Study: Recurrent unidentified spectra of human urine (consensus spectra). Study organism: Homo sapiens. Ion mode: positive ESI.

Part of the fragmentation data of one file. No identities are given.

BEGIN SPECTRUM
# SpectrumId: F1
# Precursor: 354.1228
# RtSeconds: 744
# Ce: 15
354.1227|100.0
354.1907|1.5
END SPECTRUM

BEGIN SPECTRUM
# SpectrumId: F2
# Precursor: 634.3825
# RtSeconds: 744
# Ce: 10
203.1092|11.4
220.1358|100.0
221.1394|5.1
415.2532|14.6
416.2568|1.4
634.3828|16.1
END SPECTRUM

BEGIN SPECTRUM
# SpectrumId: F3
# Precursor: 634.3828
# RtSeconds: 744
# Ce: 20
89.0588|1.8
125.0952|1.3
133.0851|2.5
143.1058|1.3
177.1114|1.0
203.1093|72.6
204.1127|3.8
220.1358|100.0
221.1393|6.1
415.2533|1.9
END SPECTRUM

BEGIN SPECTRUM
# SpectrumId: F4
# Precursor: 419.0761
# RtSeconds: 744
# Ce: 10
209.0805|11.1
227.0912|100.0
308.0441|14.8
318.0285|21.1
336.0390|68.3
378.0495|39.7
396.0601|90.8
414.0707|80.9
415.0738|11.2
419.0743|15.9
END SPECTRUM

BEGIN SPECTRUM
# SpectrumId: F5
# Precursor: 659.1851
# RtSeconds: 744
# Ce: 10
482.1436|1.7
483.1525|100.0
659.1847|33.4
END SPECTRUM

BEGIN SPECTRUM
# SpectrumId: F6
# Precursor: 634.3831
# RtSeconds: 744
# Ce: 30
61.0097|1.2
89.0588|1.5
97.1002|4.2
125.0952|9.8
133.0850|1.2
143.1057|5.7
203.1092|100.0
204.1127|5.7
220.1358|18.4
221.1391|1.1
END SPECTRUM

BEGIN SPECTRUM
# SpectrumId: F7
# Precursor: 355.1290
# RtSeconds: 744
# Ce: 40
116.0019|29.2
134.0125|67.6
152.0230|30.0
160.0280|33.7
202.0749|37.3
203.0350|28.3
218.9048|25.4
228.0907|68.8
269.1172|100.0
270.1013|30.4
END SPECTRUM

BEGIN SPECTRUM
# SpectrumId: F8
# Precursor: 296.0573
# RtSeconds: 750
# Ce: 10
178.2275|3.3
211.0044|17.0
229.0145|7.8
253.0516|8.8
255.0539|3.1
268.0658|3.1
272.8809|3.6
273.0267|6.5
273.0650|2.7
296.0568|100.0
END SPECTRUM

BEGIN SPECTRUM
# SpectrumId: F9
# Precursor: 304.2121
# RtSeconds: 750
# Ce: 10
88.0393|0.5
145.0491|1.7
163.8929|0.5
178.2264|1.8
262.2483|0.5
263.0223|0.6
277.0963|0.6
281.0334|0.5
281.1169|0.7
304.2119|100.0
END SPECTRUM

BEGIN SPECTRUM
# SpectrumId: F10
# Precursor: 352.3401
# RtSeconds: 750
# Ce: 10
176.0707|5.7
177.0661|2.5
178.0583|3.5
267.0420|6.1
267.0793|3.8
285.0903|2.5
311.3142|2.8
329.3242|31.6
335.0256|2.6
352.3402|100.0
END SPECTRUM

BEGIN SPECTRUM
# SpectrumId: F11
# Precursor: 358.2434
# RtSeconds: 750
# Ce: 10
147.1001|4.3
164.0364|5.7
182.0800|4.9
293.8974|4.7
308.0437|5.2
335.0113|3.5
336.0386|22.7
341.2167|100.0
342.2202|9.8
358.2430|95.4
END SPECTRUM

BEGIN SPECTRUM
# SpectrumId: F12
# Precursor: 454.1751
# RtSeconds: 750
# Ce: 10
64.9511|2.5
260.7509|2.8
261.1162|9.2
262.9076|2.7
278.1425|28.0
304.0281|2.6
361.0484|2.7
394.0925|4.6
439.1538|2.7
454.1756|100.0
END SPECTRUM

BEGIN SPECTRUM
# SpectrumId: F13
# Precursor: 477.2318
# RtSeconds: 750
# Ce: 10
70.9573|1.7
82.9534|1.5
93.9940|1.4
270.1198|1.7
329.7081|1.9
356.9030|1.4
384.3132|1.9
453.0413|1.7
472.0656|1.7
477.2314|100.0
END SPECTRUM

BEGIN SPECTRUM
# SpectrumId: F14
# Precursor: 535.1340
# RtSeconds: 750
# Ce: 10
166.0735|2.5
406.9381|2.4
411.0885|2.5
447.0806|5.5
473.1324|5.7
475.1010|2.7
505.2570|2.6
517.1237|7.4
522.6000|2.5
535.1334|100.0
END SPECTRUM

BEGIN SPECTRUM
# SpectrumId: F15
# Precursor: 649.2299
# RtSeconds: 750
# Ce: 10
63.0065|3.7
69.9414|3.7
127.9979|3.8
204.9697|3.9
279.1322|4.4
315.1057|3.8
473.1943|4.7
500.9559|3.9
551.2446|5.5
649.2305|100.0
END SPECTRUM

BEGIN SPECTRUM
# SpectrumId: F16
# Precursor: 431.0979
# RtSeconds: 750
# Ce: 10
255.0654|51.4
431.0975|100.0
END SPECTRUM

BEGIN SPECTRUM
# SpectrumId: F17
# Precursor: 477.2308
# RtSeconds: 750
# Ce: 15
87.9261|1.3
116.0047|2.1
120.9473|2.6
208.1797|2.5
231.0976|2.2
301.1069|3.2
301.1282|2.0
341.2995|2.1
376.9862|2.3
477.2303|100.0
END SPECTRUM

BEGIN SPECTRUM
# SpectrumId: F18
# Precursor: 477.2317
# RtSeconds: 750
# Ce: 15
125.8307|3.4
178.2272|8.0
206.9140|3.4
224.1354|3.3
301.0695|4.0
301.1057|5.0
301.1281|4.0
385.9502|3.6
417.0019|5.7
477.2306|100.0
END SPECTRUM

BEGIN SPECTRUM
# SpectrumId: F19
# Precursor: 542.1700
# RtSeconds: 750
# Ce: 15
102.9845|5.9
110.9525|5.6
127.1318|5.4
344.6746|6.0
348.7465|5.9
366.1384|43.7
463.7776|6.0
492.4202|5.5
534.9767|5.7
542.1699|100.0
END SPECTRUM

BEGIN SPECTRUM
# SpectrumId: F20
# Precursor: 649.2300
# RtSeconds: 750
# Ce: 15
429.2343|2.0
430.2376|4.6
453.1917|14.2
473.1976|28.1
491.1613|23.2
533.1710|1.8
551.2391|3.6
587.1835|2.4
589.1627|2.6
649.2307|100.0
END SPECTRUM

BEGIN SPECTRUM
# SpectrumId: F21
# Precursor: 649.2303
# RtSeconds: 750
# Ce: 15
257.1503|7.0
359.0138|5.1
393.0670|5.8
430.2379|5.7
453.1920|6.2
473.1975|28.6
487.0712|5.6
491.1615|8.0
551.2390|17.1
649.2301|100.0
END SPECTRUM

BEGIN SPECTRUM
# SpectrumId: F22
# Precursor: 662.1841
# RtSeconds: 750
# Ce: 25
208.0141|1.4
252.0406|2.7
296.0670|2.1
384.1202|4.0
398.1352|2.3
428.1460|10.1
442.1613|2.9
485.1530|5.8
486.1519|100.0
662.1849|1.4
END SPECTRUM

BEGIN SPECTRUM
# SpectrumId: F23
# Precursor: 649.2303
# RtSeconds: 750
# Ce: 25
103.0393|2.3
133.0862|1.0
213.0241|1.9
257.0503|1.8
271.0297|1.5
453.1920|5.9
473.1977|100.0
491.1614|6.4
649.2300|11.9
END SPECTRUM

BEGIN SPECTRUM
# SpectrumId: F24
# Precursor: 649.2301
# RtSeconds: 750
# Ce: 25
277.0841|1.9
279.1317|2.6
301.1141|2.1
336.1598|4.7
393.0660|3.7
453.1911|4.5
473.1977|100.0
491.1618|2.0
551.2417|2.8
649.2280|13.6
END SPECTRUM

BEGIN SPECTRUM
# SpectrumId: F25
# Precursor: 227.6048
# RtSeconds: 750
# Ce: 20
95.0857|4.6
109.1015|4.3
121.1015|4.3
161.0651|17.0
174.0729|3.6
175.1484|4.2
182.1182|6.5
183.0782|26.0
200.0148|9.2
205.0913|100.0
END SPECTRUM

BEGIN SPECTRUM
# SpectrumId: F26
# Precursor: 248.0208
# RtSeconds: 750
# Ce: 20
91.0534|15.4
129.0652|17.9
161.0116|11.3
177.9667|21.9
184.0216|12.4
195.9774|10.4
200.0172|87.4
224.9590|10.7
225.0797|11.7
248.0210|100.0
END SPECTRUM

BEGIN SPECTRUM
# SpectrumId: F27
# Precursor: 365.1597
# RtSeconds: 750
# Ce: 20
99.0807|1.1
161.1860|1.1
189.0903|2.3
229.8009|1.0
231.0543|3.9
285.8067|1.1
299.6970|1.1
333.0184|1.0
341.9627|1.1
365.1581|100.0
END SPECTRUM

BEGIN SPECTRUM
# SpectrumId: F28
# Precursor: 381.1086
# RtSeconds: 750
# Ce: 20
136.0482|8.9
175.1120|10.3
205.0861|75.3
222.1130|9.3
223.1162|20.9
277.0864|100.0
295.0970|42.7
296.0569|17.8
321.0762|7.1
339.0873|9.1
END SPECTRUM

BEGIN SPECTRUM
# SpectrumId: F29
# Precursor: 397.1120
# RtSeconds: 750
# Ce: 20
89.0598|3.9
133.0860|3.1
175.1121|4.0
199.0217|2.4
221.0791|100.0
234.9512|1.5
332.3683|1.8
337.0602|6.1
355.0705|2.6
397.1125|6.5
END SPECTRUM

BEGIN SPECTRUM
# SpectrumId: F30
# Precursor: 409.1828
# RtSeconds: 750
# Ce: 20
127.9805|1.7
152.0773|1.4
233.0663|1.5
233.0784|2.6
233.1171|1.5
275.0766|2.1
293.0089|1.5
295.7143|1.7
381.0271|2.5
409.1832|100.0
END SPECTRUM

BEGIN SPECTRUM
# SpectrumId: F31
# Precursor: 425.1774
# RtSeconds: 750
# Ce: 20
231.1017|2.4
249.1098|16.3
249.1463|34.9
251.0426|5.0
269.9094|2.9
291.0376|2.8
362.8867|2.3
383.9537|2.2
407.1324|3.0
425.1781|100.0
END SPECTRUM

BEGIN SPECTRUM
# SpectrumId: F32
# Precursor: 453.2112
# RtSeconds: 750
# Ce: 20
114.8699|0.9
125.9744|0.9
178.2280|2.6
220.0648|0.8
277.1409|1.2
304.1186|1.2
388.6668|0.9
388.8466|0.8
406.7374|0.9
453.2104|100.0
END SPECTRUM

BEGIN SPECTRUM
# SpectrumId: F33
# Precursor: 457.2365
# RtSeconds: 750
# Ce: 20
60.0802|2.3
85.0280|8.2
144.1016|3.7
147.1164|4.5
277.1431|10.2
281.1354|4.1
282.1486|23.1
336.2167|2.6
417.1078|3.6
457.2366|100.0
END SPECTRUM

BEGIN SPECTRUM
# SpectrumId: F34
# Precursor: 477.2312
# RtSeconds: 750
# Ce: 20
82.0172|1.2
209.8974|1.1
301.0692|2.0
301.1051|2.9
309.8772|1.2
361.0872|1.8
452.0936|1.1
454.2223|1.1
462.3246|1.1
477.2306|100.0
END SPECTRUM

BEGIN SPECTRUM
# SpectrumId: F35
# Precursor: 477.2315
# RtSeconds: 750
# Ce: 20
71.0088|6.0
172.8823|5.8
178.2252|9.4
213.0909|31.9
256.1529|6.5
302.0587|6.0
327.3394|6.5
370.1575|6.8
421.9374|5.9
477.2304|100.0
END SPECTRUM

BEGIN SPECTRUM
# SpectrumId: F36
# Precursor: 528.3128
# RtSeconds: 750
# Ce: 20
108.8986|1.6
114.0664|100.0
133.0867|1.7
179.1917|1.6
212.0064|1.6
232.0766|1.7
356.1742|1.6
389.8733|1.5
462.3856|1.4
END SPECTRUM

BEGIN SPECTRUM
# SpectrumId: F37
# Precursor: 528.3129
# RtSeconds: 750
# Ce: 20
114.0663|100.0
133.0856|1.4
168.1019|2.1
237.2777|1.2
255.9060|1.3
266.1994|1.2
333.9106|1.2
352.1208|7.4
415.2549|2.8
474.9247|1.1
END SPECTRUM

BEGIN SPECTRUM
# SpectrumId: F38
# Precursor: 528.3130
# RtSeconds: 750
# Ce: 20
109.9440|1.4
114.0664|100.0
133.0859|2.2
158.8019|1.3
175.2258|1.3
230.0788|1.3
261.1422|1.4
333.0115|1.3
415.2546|2.3
445.2269|1.3
END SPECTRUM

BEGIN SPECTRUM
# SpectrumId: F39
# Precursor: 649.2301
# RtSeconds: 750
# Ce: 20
80.9585|3.3
279.1320|7.7
453.1921|10.8
455.1975|3.4
473.1980|100.0
473.2379|3.3
491.1611|11.3
551.2404|8.7
616.2032|3.2
649.2292|60.8
END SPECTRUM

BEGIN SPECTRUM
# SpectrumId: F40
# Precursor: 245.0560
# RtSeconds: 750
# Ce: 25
119.0494|9.6
124.0074|9.7
142.0178|46.9
159.0445|16.9
160.0285|22.5
185.0237|24.1
203.0343|100.0
221.0449|16.6
222.0217|11.3
227.1222|16.9
END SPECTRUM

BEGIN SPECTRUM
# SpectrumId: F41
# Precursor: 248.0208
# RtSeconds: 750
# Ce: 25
84.9588|18.2
90.9707|19.6
91.0533|37.3
129.0652|23.3
161.0115|25.0
177.9666|30.0
200.0172|100.0
224.9588|17.8
225.0797|21.2
248.0209|53.9
END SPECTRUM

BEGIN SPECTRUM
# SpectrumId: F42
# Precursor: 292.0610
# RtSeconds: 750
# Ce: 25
160.0287|16.4
168.1022|15.2
169.1057|10.9
184.0649|20.8
206.0493|44.7
224.0599|72.8
250.0392|100.0
251.1072|45.7
268.0498|71.1
269.1178|52.6
END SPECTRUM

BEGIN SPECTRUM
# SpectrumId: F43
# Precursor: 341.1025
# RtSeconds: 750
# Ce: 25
116.0019|5.0
178.2266|6.2
228.0917|5.3
251.1071|100.0
252.0910|9.8
269.1176|65.3
270.1015|5.0
282.0736|11.6
287.1286|7.4
300.0412|6.4
END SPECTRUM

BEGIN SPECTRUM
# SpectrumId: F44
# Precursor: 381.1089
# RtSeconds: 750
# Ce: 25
175.1121|6.8
205.0862|65.2
222.1133|11.1
223.1162|22.5
224.0598|10.1
236.0595|10.3
277.0864|100.0
278.0709|8.7
295.0971|39.9
296.0576|12.3
END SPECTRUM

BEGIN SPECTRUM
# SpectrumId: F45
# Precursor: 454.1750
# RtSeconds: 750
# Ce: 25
177.0552|7.4
178.2253|15.0
183.1020|14.5
201.1124|13.7
215.0737|8.7
260.1281|5.9
261.1157|100.0
278.1038|8.9
278.1418|49.0
320.0882|5.7
END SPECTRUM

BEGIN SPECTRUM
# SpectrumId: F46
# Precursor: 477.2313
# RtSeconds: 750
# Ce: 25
107.1387|1.1
194.0010|1.1
217.1228|1.1
255.2529|1.2
301.0151|1.2
301.0689|2.1
301.1046|3.0
385.0579|1.1
390.6628|1.1
477.2305|100.0
END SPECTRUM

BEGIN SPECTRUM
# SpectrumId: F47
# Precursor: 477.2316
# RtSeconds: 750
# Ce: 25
149.8432|4.4
213.9619|4.2
274.2738|4.7
301.0693|4.8
301.1045|5.8
354.7192|4.3
375.9806|4.0
393.2186|4.4
467.9280|4.2
477.2306|100.0
END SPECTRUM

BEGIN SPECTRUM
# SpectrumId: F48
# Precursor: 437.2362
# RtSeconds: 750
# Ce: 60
56.9649|2.8
64.8910|2.3
79.0543|2.4
84.0808|3.4
91.0544|3.2
114.0659|2.3
136.0255|2.2
182.9760|2.5
261.1016|3.5
437.2357|100.0
END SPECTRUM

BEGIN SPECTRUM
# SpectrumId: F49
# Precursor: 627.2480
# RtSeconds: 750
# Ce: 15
451.2154|52.4
627.2475|100.0
END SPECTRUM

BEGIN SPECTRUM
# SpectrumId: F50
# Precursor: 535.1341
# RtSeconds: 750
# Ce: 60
103.0068|27.8
121.0172|25.2
186.9913|51.5
197.0123|51.9
213.0073|28.8
215.0228|86.2
231.0177|100.0
233.0332|30.7
249.0277|15.9
299.0706|20.4
END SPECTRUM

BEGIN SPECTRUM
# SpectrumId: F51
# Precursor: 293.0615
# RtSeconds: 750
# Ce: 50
56.9648|8.5
62.9819|100.0
84.9598|8.8
86.9817|8.0
150.9979|7.3
158.9666|13.5
176.9774|7.0
179.0296|8.1
190.9931|29.5
219.0243|9.9
END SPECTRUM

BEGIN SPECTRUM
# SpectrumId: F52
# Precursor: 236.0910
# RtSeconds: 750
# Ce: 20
89.0599|13.9
139.0328|37.0
161.0459|63.5
171.9446|14.8
183.0590|31.8
195.0329|15.5
205.0721|22.6
213.0436|100.0
231.0542|36.5
236.0906|50.5
END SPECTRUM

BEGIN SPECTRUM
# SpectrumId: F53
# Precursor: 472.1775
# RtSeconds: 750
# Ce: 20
92.9094|1.2
109.9887|1.1
223.0697|1.3
275.8503|1.2
288.2987|1.4
325.8974|1.1
388.9872|1.7
413.1950|1.4
435.2114|1.3
472.1727|100.0
END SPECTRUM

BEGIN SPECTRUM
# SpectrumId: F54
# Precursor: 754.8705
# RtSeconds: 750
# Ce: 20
70.0653|24.7
203.1022|8.0
268.1295|4.9
300.1554|100.0
325.1531|5.7
357.1776|5.1
424.2186|33.6
454.2302|17.1
521.2717|11.1
551.2853|7.3
END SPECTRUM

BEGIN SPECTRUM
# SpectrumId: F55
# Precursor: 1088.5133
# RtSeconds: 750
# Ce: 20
116.0707|7.1
138.8845|3.9
173.0926|4.1
225.2581|3.8
286.1404|100.0
287.1442|5.1
399.6823|3.8
568.0689|3.8
744.9183|4.3
749.4447|4.1
END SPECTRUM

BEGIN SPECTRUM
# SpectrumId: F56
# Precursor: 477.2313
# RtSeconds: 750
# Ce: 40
57.8915|1.9
63.9082|1.8
178.9313|2.3
301.0163|3.1
301.1045|3.5
301.1242|2.0
301.1551|1.8
316.7597|1.9
465.0815|2.0
477.2307|100.0
END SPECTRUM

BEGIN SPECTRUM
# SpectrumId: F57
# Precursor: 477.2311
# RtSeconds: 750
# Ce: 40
95.9141|1.5
162.7955|1.5
204.1850|1.6
226.7471|1.7
232.2423|1.1
251.1068|2.1
258.2480|1.6
300.1230|1.6
400.0413|1.6
477.2312|100.0
END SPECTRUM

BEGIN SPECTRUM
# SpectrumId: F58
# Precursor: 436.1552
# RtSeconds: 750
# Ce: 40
85.0286|9.4
113.0235|4.9
131.0340|4.1
141.0185|3.1
168.0575|7.5
169.0611|3.4
170.0548|100.0
188.0655|5.6
242.1135|2.2
260.1245|3.7
END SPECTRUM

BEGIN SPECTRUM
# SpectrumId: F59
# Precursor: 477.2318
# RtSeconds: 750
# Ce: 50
94.0042|7.5
183.9067|6.7
207.0147|7.2
216.2617|7.5
239.0598|6.9
293.8398|6.6
349.2464|6.7
426.8058|6.6
441.5370|7.2
477.2306|100.0
END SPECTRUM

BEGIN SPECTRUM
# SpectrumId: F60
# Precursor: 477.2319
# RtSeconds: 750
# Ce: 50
84.0807|4.6
126.0121|4.2
161.2032|4.5
255.1516|4.2
275.9828|4.5
296.8215|4.0
308.6871|4.1
317.0979|4.3
419.5076|4.1
477.2308|100.0
END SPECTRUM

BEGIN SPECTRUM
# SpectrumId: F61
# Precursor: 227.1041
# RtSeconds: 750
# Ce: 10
205.0909|0.9
227.1042|100.0
END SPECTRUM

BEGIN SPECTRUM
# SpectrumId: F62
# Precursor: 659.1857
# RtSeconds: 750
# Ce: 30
249.0426|2.0
293.0680|1.2
381.1215|4.1
395.0967|1.1
425.1476|10.2
439.1271|1.7
439.1634|2.3
483.1531|100.0
END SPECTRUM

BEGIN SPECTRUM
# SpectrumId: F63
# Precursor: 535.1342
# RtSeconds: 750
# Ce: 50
186.9918|33.2
197.0119|46.3
213.0068|31.0
215.0228|100.0
231.0176|79.4
233.0335|68.4
243.0542|28.3
249.0281|17.9
259.0126|18.9
261.0645|19.1
END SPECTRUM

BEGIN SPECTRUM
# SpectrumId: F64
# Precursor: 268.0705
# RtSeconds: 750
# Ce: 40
111.0022|29.0
125.0178|39.8
144.0075|24.0
156.9973|28.7
171.0125|33.1
198.0241|100.0
216.8908|32.6
216.9921|21.7
223.0194|33.1
240.0459|31.2
END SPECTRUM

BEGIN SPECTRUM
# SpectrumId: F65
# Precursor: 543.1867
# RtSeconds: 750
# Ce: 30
110.0670|4.7
251.1067|70.5
252.0909|4.7
269.1171|100.0
287.1275|11.6
295.0966|8.0
313.0471|6.3
313.1072|30.4
331.1175|4.6
433.0917|14.7
END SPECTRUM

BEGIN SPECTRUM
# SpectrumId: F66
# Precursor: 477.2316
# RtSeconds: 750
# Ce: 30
165.8501|1.6
212.9954|1.7
237.7334|1.8
319.9745|1.6
413.9033|1.7
432.4439|1.6
432.7527|1.8
459.5384|1.6
467.2601|1.6
477.2312|100.0
END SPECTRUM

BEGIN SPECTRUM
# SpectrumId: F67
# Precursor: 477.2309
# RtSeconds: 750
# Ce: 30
199.0845|1.6
270.2155|1.5
301.0153|2.4
301.0683|1.8
301.1049|4.1
319.0484|1.5
322.0583|1.6
386.0798|1.7
402.3625|1.7
477.2306|100.0
END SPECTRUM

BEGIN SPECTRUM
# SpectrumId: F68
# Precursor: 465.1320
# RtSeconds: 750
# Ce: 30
85.0275|3.7
213.0903|4.0
267.0532|2.1
286.2007|1.9
287.2045|3.0
288.2065|5.6
290.1021|3.8
363.0996|3.1
367.1334|2.6
465.1318|100.0
END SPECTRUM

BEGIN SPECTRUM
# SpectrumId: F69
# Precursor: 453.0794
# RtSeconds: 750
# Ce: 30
60.9938|2.1
76.9167|2.1
108.9505|2.0
181.0103|2.5
222.8201|2.0
277.0469|100.0
277.1047|3.5
277.1407|3.6
295.9396|1.8
328.2119|4.6
END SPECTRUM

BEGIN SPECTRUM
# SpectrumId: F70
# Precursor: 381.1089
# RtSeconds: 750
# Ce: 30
205.0862|28.9
210.0445|14.4
211.0041|15.0
224.0596|27.8
236.0600|28.4
242.0705|9.5
277.0865|100.0
278.0704|17.8
295.0971|37.7
296.0570|15.7
END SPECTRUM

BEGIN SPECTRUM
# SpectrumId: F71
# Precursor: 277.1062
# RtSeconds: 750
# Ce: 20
163.0280|8.0
189.0437|14.2
207.0542|16.1
231.1745|4.0
233.0699|44.8
235.1694|13.7
251.0804|11.0
259.0994|7.2
259.1153|4.2
277.1058|100.0
END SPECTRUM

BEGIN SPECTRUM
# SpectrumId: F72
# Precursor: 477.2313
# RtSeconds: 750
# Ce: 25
477.2310|100.0
END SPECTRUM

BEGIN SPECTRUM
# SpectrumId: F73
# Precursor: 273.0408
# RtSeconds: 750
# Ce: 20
213.0438|3.6
231.0543|18.9
232.0142|6.5
249.0649|4.2
250.0249|100.0
264.0406|2.6
268.0356|4.1
273.0411|6.5
END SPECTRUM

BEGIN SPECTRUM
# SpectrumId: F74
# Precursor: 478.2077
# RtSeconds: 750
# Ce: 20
90.0916|2.1
213.0912|100.0
END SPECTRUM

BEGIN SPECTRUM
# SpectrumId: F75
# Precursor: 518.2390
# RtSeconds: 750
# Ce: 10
342.2063|10.6
518.2385|100.0
END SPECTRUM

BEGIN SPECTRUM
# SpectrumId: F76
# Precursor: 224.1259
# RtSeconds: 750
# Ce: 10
177.9898|1.6
178.0975|0.6
182.9621|1.0
196.0005|0.6
200.9727|2.7
224.1259|100.0
END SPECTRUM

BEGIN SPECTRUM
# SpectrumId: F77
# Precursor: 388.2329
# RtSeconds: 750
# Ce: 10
347.1008|0.7
365.1119|1.0
371.2275|4.9
372.2311|0.5
388.2328|100.0
END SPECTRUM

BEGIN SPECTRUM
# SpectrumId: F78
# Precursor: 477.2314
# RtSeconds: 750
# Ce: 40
283.1078|0.7
477.2310|100.0
END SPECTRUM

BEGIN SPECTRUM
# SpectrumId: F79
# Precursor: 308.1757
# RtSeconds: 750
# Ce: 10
308.1757|100.0
END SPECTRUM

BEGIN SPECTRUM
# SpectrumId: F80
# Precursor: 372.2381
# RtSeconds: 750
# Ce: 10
133.0853|0.6
197.1168|3.6
372.2380|100.0
END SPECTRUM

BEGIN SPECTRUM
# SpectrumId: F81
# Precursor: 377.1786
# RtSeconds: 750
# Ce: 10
377.1430|1.0
377.1784|100.0
END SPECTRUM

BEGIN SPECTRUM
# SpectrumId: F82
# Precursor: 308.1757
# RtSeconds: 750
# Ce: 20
308.1757|100.0
END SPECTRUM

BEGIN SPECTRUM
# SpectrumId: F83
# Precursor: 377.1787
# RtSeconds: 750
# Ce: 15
377.1785|100.0
END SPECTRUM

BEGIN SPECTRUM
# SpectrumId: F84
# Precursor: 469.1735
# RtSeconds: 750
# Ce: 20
169.0606|0.8
293.0469|0.8
293.1020|1.7
293.1358|2.1
381.1174|2.0
425.1465|2.3
426.1498|1.9
469.1729|100.0
END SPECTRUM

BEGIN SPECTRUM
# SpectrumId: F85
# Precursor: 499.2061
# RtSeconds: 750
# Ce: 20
89.0597|2.0
133.0861|4.6
415.2534|1.3
453.2009|100.0
456.2809|30.7
END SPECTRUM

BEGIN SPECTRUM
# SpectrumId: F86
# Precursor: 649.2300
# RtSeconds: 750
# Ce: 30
103.0391|1.2
269.1177|1.6
336.1600|2.1
473.1978|100.0
649.2299|2.8
END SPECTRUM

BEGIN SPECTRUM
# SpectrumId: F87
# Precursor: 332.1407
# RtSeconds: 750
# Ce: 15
288.1507|16.7
332.1404|100.0
END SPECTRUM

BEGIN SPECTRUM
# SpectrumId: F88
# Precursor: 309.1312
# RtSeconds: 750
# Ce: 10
173.0630|2.1
209.1172|2.0
227.1278|5.1
239.0399|2.3
263.0874|1.8
268.0816|1.7
273.1154|1.0
281.0612|2.8
291.1252|4.5
309.1311|100.0
END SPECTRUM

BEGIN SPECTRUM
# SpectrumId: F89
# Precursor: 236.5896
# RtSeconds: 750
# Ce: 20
89.0600|14.6
139.0328|43.4
140.0300|12.9
161.0460|51.6
162.0434|18.1
183.0589|34.9
195.0330|17.0
205.0722|19.2
213.0436|100.0
231.0541|34.7
END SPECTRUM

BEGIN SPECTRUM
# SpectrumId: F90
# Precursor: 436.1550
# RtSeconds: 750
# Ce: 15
170.0545|1.1
188.0650|3.1
195.0658|5.5
260.1237|2.2
436.1558|100.0
END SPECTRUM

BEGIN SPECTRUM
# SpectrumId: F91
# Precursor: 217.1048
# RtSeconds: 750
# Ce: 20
217.1050|100.0
END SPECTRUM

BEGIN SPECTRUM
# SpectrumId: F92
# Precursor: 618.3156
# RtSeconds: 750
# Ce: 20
178.2301|1.0
203.1093|75.0
204.1128|3.9
220.1359|100.0
221.1394|6.0
END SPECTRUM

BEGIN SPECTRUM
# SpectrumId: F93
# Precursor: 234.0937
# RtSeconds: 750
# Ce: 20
139.0517|11.1
152.0595|9.7
161.0648|40.9
174.0727|19.0
181.0623|13.0
183.0780|76.3
196.0858|16.2
205.0911|93.8
212.0807|13.8
234.0939|100.0
END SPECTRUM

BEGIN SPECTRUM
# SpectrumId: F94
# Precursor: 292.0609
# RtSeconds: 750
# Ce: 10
232.0286|6.0
248.0356|4.0
248.0714|3.7
250.0391|38.9
251.1070|34.1
266.0816|4.5
268.0496|27.7
269.1177|39.7
287.1282|5.2
292.0612|100.0
END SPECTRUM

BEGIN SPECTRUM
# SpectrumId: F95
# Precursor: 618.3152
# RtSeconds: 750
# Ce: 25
97.1002|1.7
125.0952|4.4
143.1058|2.9
203.1092|100.0
204.1126|5.9
220.1358|50.2
221.1393|2.4
END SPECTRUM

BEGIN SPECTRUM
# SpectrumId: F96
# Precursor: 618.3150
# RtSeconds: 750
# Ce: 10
203.1092|10.1
220.1358|100.0
221.1394|5.5
618.3150|10.5
END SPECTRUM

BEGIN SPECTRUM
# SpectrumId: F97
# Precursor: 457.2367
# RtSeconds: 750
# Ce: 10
117.0843|1.3
178.2301|0.5
282.1488|4.2
307.9933|0.8
350.0151|1.7
416.0030|1.3
417.1071|6.3
434.0137|0.9
435.1177|0.7
457.2367|100.0
END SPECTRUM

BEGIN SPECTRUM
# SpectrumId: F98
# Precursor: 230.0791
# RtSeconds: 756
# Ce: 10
129.0287|1.1
140.0166|1.8
142.0364|2.2
182.0274|3.6
189.0436|4.2
202.0102|4.4
207.0128|0.9
207.0538|4.3
212.1644|1.5
230.0789|100.0
END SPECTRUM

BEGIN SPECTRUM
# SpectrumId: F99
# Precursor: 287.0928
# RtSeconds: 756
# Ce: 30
55.0543|4.5
159.0808|4.5
178.2252|4.5
213.0800|8.2
213.1282|8.2
217.0751|4.3
223.0946|100.0
227.1437|9.4
243.0978|21.6
269.1905|5.2
END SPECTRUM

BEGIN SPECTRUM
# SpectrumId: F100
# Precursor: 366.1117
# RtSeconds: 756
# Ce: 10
160.0414|100.0
161.0453|2.9
191.0692|12.4
207.0754|14.4
249.9914|3.7
306.1395|3.1
325.8701|3.4
343.1054|6.1
343.8802|10.8
366.1118|40.0
END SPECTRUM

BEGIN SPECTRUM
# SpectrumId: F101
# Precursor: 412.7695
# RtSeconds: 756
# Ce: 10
69.9250|34.9
178.2255|41.5
219.1370|42.2
235.0934|39.6
236.1270|39.6
237.0749|37.1
237.1118|61.0
255.0537|82.3
297.0648|41.4
353.0538|100.0
END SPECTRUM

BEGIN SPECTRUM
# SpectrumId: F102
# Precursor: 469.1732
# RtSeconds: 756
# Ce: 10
147.0445|1.2
237.8006|1.2
258.0049|1.2
286.8320|1.2
293.0466|5.9
293.1368|2.1
354.3220|1.2
373.3847|1.1
456.0274|1.2
469.1722|100.0
END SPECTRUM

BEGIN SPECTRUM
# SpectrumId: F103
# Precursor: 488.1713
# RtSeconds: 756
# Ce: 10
83.9332|0.8
169.9489|0.9
205.8381|0.6
213.0011|0.7
312.1234|1.3
314.0726|1.3
428.9664|0.9
435.8531|0.8
444.1816|2.8
488.1712|100.0
END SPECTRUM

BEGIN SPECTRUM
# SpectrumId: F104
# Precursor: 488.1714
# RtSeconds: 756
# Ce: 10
83.0504|1.4
191.8729|1.3
222.7944|1.5
247.0187|1.4
320.0074|1.3
343.1003|1.2
344.0501|1.5
430.7990|1.3
444.1821|2.8
488.1716|100.0
END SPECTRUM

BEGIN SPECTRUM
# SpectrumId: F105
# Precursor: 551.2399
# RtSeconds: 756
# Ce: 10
62.8898|1.8
86.8704|2.0
130.8894|2.1
144.0022|1.9
178.2275|4.3
181.8252|2.0
277.8864|1.9
452.2701|2.3
475.3929|2.1
551.2397|100.0
END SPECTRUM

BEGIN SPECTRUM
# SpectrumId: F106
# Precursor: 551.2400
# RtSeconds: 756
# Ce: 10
178.2271|2.8
213.0483|1.7
347.2008|1.6
373.9175|1.6
423.1679|3.8
451.2709|1.7
482.0164|1.6
507.2510|1.6
533.5429|1.6
551.2396|100.0
END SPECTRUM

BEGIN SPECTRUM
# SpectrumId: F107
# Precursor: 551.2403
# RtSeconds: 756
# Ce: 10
96.9923|5.2
342.9762|5.3
362.3228|5.5
368.7344|5.1
390.9039|5.4
413.1414|5.0
471.1748|5.1
533.9950|5.4
543.9088|5.6
551.2391|100.0
END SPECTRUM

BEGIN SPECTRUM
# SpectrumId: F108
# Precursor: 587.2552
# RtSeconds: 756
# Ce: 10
103.0391|2.9
133.0860|3.0
177.1118|2.9
178.2262|3.0
235.1181|3.9
254.3126|2.6
383.2267|2.5
411.2228|5.8
429.1996|3.5
429.2336|100.0
END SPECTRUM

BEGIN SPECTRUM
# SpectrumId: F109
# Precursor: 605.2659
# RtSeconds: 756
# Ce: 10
69.0749|1.6
103.0390|1.9
260.0075|1.6
351.9679|1.6
392.1101|1.6
399.6965|1.7
421.8499|1.6
424.8299|1.7
429.2338|100.0
534.5721|1.6
END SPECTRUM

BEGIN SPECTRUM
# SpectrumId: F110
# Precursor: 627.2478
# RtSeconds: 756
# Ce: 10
83.0419|2.1
178.2245|5.1
279.1321|3.0
451.2157|5.6
452.2184|7.5
453.1913|100.0
453.2217|15.2
457.2367|2.2
527.0001|2.3
611.2134|4.0
END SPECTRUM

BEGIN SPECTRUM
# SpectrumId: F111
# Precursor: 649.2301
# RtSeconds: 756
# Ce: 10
85.8962|4.8
178.2270|13.6
257.1504|4.9
279.1319|5.0
380.7486|5.2
423.7880|4.7
500.4424|4.7
551.2385|20.0
584.3018|4.7
649.2314|100.0
END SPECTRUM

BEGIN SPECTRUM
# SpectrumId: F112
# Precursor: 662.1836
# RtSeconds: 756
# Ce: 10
72.9086|1.5
93.9020|1.5
294.9995|1.5
330.9179|1.6
367.7585|1.6
371.4455|1.5
465.5038|1.5
485.1537|5.2
486.1517|100.0
662.1846|50.8
END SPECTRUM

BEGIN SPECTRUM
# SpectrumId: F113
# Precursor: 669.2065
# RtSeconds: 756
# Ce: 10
385.1159|17.2
403.1267|13.5
445.1381|10.5
471.1176|11.1
499.0762|12.3
501.1270|14.3
543.1385|18.2
561.1486|75.6
562.1520|9.3
669.2062|100.0
END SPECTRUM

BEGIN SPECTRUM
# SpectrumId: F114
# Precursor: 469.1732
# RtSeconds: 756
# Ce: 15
169.0604|1.2
215.0513|0.9
219.2363|0.9
293.0470|4.7
293.1035|1.0
293.1359|2.3
336.2527|1.0
425.1455|1.1
445.7203|0.9
469.1725|100.0
END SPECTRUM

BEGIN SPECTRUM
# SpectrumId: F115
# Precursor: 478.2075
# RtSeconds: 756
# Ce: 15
90.0916|3.1
213.0911|100.0
478.2069|2.5
END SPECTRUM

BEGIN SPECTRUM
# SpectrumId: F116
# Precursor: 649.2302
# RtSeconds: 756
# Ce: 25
279.1324|2.4
301.1140|3.1
336.1602|7.0
393.0656|4.3
453.1924|3.2
463.2581|2.4
473.1976|100.0
491.1616|3.2
551.2391|3.6
649.2291|17.8
END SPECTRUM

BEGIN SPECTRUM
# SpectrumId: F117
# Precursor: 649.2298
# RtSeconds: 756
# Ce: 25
220.1202|3.8
269.1176|7.7
297.1699|4.1
301.1144|4.0
306.1019|3.9
393.0680|6.5
473.1978|100.0
551.2394|7.2
568.6271|4.2
649.2318|15.4
END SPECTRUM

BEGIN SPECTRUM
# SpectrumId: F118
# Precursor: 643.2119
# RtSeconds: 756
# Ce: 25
178.2243|2.1
209.8131|1.9
233.0704|1.9
272.2361|1.9
279.1315|3.0
365.1490|5.4
460.6514|2.1
467.1816|100.0
635.8679|2.2
643.2149|6.4
END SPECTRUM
